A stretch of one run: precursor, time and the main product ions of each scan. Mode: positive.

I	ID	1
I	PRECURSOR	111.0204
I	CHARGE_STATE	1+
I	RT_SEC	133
Product m/z,Int.
55.0547,35
68.0498,41
70.0654,46
77.9989,151
78.9992,60
83.0605,43
87.0041,486
88.0043,999
89.0020,357
96.0094,43
97.0096,270
98.0074,119
100.0244,51
105.0034,50

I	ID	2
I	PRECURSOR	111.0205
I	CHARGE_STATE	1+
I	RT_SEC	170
Product m/z,Int.
70.0654,59
77.9990,73
78.9993,47
83.0606,47
87.0041,284
88.0043,999
89.0020,450
97.0096,303
98.0074,146
105.0036,33

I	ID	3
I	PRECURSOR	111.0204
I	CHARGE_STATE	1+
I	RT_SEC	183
Product m/z,Int.
55.0548,33
70.0655,69
77.9989,102
78.9992,59
87.0041,420
88.0043,999
89.0020,412
97.0096,335
98.0073,151
105.0035,42

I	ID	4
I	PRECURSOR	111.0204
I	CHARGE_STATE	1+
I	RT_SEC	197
Product m/z,Int.
70.0655,77
77.9990,73
78.9992,57
83.0606,37
87.0042,430
88.0044,999
89.0021,550
96.0095,34
97.0097,370
98.0074,185
100.0245,41
105.0034,42

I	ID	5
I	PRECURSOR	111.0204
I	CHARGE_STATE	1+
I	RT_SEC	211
Product m/z,Int.
70.0655,76
77.9990,69
78.9991,56
83.0606,35
87.0041,274
88.0043,999
89.0020,369
97.0096,308
98.0073,111
105.0034,30

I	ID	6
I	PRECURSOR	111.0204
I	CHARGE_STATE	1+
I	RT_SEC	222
Product m/z,Int.
70.0655,65
77.9989,38
78.9992,41
87.0042,178
88.0043,999
89.0021,421
97.0096,316
98.0074,110

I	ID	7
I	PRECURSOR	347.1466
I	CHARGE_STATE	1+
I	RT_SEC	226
Product m/z,Int.
64.9778,169
77.0411,69
78.9749,61
80.9480,75
84.9254,68
84.9663,60
90.9768,92
97.0650,84
99.0440,82
109.9818,59
137.0963,58
183.1176,68
257.8813,63
347.1469,999

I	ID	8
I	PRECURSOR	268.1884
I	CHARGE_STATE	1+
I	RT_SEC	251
Product m/z,Int.
90.9767,74
95.0853,30
124.9714,29
132.9873,35
226.9544,37
250.1779,892
251.1813,144
268.1884,999

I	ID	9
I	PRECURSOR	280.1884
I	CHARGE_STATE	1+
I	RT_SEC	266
Product m/z,Int.
51.0087,22
64.9778,147
83.9136,28
90.9767,333
93.9124,33
95.1315,28
109.0402,28
181.8103,33
280.1884,999

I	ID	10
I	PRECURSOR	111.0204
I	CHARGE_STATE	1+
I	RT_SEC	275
Product m/z,Int.
70.0655,34
77.9990,63
78.9992,41
87.0042,240
88.0043,999
89.0020,404
97.0096,283
98.0073,163

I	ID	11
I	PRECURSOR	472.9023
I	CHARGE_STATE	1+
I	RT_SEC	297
Product m/z,Int.
64.9778,999
80.8904,54
90.9767,129
92.8589,51
96.8736,54
101.1362,53
108.9458,55
200.9527,853
247.0266,62
286.2428,67
297.0832,65

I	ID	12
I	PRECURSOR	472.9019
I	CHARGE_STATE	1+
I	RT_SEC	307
Product m/z,Int.
64.0562,52
64.9778,999
82.0878,44
90.9767,106
128.9536,50
132.9485,53
158.9205,51
158.9643,60
178.2022,50
200.9528,839
309.8930,50
436.8857,57
440.7980,50

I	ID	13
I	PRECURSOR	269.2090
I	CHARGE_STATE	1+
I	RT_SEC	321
Product m/z,Int.
57.0704,41
69.9622,34
80.0836,40
83.0857,45
84.0809,43
85.0653,39
99.9917,35
101.0598,44
123.0417,40
135.0033,60
137.0580,46
199.8724,35
259.9406,39
269.2088,999

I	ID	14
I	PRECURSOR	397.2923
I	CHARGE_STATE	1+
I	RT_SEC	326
Product m/z,Int.
64.9778,162
74.0694,57
90.9766,109
91.8876,67
91.8901,60
128.8447,76
143.8809,64
153.9831,73
217.0255,66
217.0370,63
262.9228,61
297.0611,78
377.6716,64
397.2928,999

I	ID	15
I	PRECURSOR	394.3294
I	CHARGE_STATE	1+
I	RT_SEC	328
Product m/z,Int.
84.1206,49
90.9767,90
91.8876,148
102.0584,59
102.0694,49
193.9227,64
336.1882,67
394.3292,999

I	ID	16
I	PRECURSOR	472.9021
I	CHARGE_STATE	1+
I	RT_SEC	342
Product m/z,Int.
64.9778,999
90.9767,101
158.9640,51
197.0073,31
200.9528,803
226.9516,35

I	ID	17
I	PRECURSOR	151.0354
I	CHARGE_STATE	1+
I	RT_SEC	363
Product m/z,Int.
82.0139,109
87.0043,93
88.0043,999
89.0022,82
97.0097,285
100.0140,142
100.0245,261
105.0036,102
110.0088,159
115.9643,238
124.0874,91
128.0195,542
133.9751,137
138.9806,93

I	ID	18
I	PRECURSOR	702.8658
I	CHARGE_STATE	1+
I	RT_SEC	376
Product m/z,Int.
90.9767,521
151.1994,41
158.9642,519
203.2242,42
226.9518,999
262.1541,43
312.3230,45
331.7346,44
334.8717,46
362.9260,90
394.9665,48
464.5003,46
612.4202,47
656.0620,55

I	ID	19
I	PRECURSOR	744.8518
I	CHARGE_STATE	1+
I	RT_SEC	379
Product m/z,Int.
64.9777,502
65.9289,55
72.9267,56
90.8793,59
91.8889,90
181.8999,69
200.9527,999
244.2450,58
263.2852,69
332.8680,64
336.9275,233
375.7048,57
409.8012,66
707.7597,65

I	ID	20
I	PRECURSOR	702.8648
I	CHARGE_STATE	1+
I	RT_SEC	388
Product m/z,Int.
90.9767,479
158.9641,540
226.8533,32
226.9516,999
256.2092,38
291.0017,37
308.2789,33
362.9263,150
372.8340,34
487.9927,40
646.9838,45

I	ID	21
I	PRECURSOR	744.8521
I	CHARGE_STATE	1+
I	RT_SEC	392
Product m/z,Int.
58.0603,48
64.9778,396
90.9768,119
100.0630,59
158.9645,110
200.9529,999
226.9521,111
257.0150,59
269.9192,53
287.9967,53
312.2665,58
336.9277,185
641.2886,57
697.1979,63

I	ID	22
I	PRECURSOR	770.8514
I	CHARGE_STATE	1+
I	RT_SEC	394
Product m/z,Int.
72.0814,43
77.9318,41
90.0463,49
90.9767,428
131.9317,44
142.1700,62
158.9642,499
226.9517,999
362.9267,127
548.2399,58
567.2052,51
611.6244,53
729.2513,67

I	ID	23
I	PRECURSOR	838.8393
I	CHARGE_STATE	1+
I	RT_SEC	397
Product m/z,Int.
90.9766,330
137.1116,58
158.9640,499
166.9343,56
226.9515,999
238.2164,63
270.2453,64
278.0437,57
290.2168,58
306.9373,72
331.9171,64
362.9271,75
571.0864,72
779.8931,65

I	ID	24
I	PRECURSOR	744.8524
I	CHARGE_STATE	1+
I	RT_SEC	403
Product m/z,Int.
64.9778,645
90.9766,51
91.8886,113
92.8946,38
98.0028,47
106.0591,40
158.9642,63
200.9527,999
226.9517,69
245.9609,43
336.9272,248
399.7615,40

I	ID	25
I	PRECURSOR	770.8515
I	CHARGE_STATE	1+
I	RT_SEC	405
Product m/z,Int.
72.9053,50
90.9767,643
101.0513,53
129.1034,57
158.9641,796
178.2259,56
226.9516,999
267.0282,52
273.3394,53
362.9267,137
407.0343,56
485.0703,61
622.5505,60
622.8063,59

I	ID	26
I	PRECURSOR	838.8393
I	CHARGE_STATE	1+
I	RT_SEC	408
Product m/z,Int.
90.9767,379
118.0301,43
149.1257,47
158.9640,535
162.1413,42
184.0740,55
226.9516,999
273.3123,51
362.9277,131
380.7145,50
430.9149,121
454.1968,47
484.5493,47
733.6392,53

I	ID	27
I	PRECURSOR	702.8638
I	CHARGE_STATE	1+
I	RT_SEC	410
Product m/z,Int.
90.9767,577
158.9641,541
226.9516,999
345.4292,34
362.9266,133
430.9145,40
631.1502,33

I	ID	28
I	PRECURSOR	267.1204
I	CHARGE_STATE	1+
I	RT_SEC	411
Product m/z,Int.
69.0702,65
83.0857,48
90.9767,999
91.8879,39
97.1013,34
111.1168,33
132.9874,53
158.9641,250
181.0838,68
195.2302,33
209.0788,61
226.2531,30
267.1211,162

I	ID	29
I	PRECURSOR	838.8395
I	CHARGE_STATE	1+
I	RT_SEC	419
Product m/z,Int.
52.9302,35
90.9768,346
91.8881,49
158.9641,438
222.9075,41
226.9515,999
362.9268,156
446.9139,37
506.8759,45
564.7447,50
592.5895,41
671.5905,43
695.3825,54
775.6285,42

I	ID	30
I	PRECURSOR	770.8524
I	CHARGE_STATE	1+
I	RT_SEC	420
Product m/z,Int.
69.1021,33
73.9001,34
85.0292,35
90.9766,405
112.9461,36
152.8347,40
158.9642,591
226.9515,999
291.0455,45
362.9264,148
385.7701,45

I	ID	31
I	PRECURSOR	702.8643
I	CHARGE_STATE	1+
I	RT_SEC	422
Product m/z,Int.
90.9767,590
91.8881,38
158.9641,661
226.9515,999
294.9391,45
362.9262,58

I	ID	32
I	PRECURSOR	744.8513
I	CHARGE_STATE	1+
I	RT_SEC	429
Product m/z,Int.
64.9778,529
90.9767,44
158.9643,41
193.9019,40
200.9528,999
226.9513,70
232.1805,36
336.7061,39
336.9272,188
404.9138,66
514.9761,37
516.2354,43
526.9879,40
600.9062,44

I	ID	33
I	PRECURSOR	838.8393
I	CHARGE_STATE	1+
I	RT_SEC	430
Product m/z,Int.
90.9766,394
138.8835,44
158.9641,548
160.0411,44
211.8343,54
226.9516,999
250.8254,45
268.0713,46
294.9391,47
340.3042,45
360.2962,46
362.9261,183
586.2964,58

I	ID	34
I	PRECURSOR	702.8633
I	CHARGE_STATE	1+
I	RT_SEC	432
Product m/z,Int.
90.9767,476
158.9642,531
226.9516,999
294.9395,36
343.7564,31
362.9267,90

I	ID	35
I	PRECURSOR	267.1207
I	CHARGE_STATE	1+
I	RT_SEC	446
Product m/z,Int.
79.0477,47
90.9767,999
91.8892,85
95.0856,51
97.1014,33
98.9841,56
109.1013,34
123.0420,73
132.9878,36
145.8943,34
158.9642,279
179.0684,37
259.8330,43
267.1205,120

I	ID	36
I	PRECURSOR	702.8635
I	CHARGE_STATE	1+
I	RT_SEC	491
Product m/z,Int.
65.9368,34
66.0819,30
90.9767,459
92.0701,34
118.1272,31
133.0806,37
158.9642,526
214.8867,31
226.9516,999
294.9388,36
362.9267,93
562.1608,32

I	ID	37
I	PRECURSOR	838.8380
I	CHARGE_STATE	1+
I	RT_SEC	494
Product m/z,Int.
90.9767,474
158.9642,507
226.9516,999
227.9552,53
362.9263,143
430.9134,74

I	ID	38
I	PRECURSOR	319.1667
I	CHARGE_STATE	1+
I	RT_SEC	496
Product m/z,Int.
90.9767,26
91.8892,19
182.8949,13
184.8893,350
213.1138,20
252.8764,47
278.1398,11
319.1667,999

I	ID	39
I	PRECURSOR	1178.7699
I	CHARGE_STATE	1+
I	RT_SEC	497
Product m/z,Int.
90.9767,386
158.9641,493
226.9516,999
227.9549,49
362.9266,131
430.9142,72
557.1937,41
618.7232,50
667.0148,39
784.6353,43
876.9339,43
1101.1068,41
1137.5299,43
1148.7098,43

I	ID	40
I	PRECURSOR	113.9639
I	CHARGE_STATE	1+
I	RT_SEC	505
Product m/z,Int.
62.0243,154
70.0655,40
71.0294,999
71.9296,37
72.0282,157
72.0811,115
72.9374,176
80.0346,90
82.0140,34
90.0008,205
90.9478,61
91.0008,119
99.0061,60
100.0244,42

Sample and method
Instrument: Q Exactive
Study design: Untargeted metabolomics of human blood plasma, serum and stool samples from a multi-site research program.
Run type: blank
Study: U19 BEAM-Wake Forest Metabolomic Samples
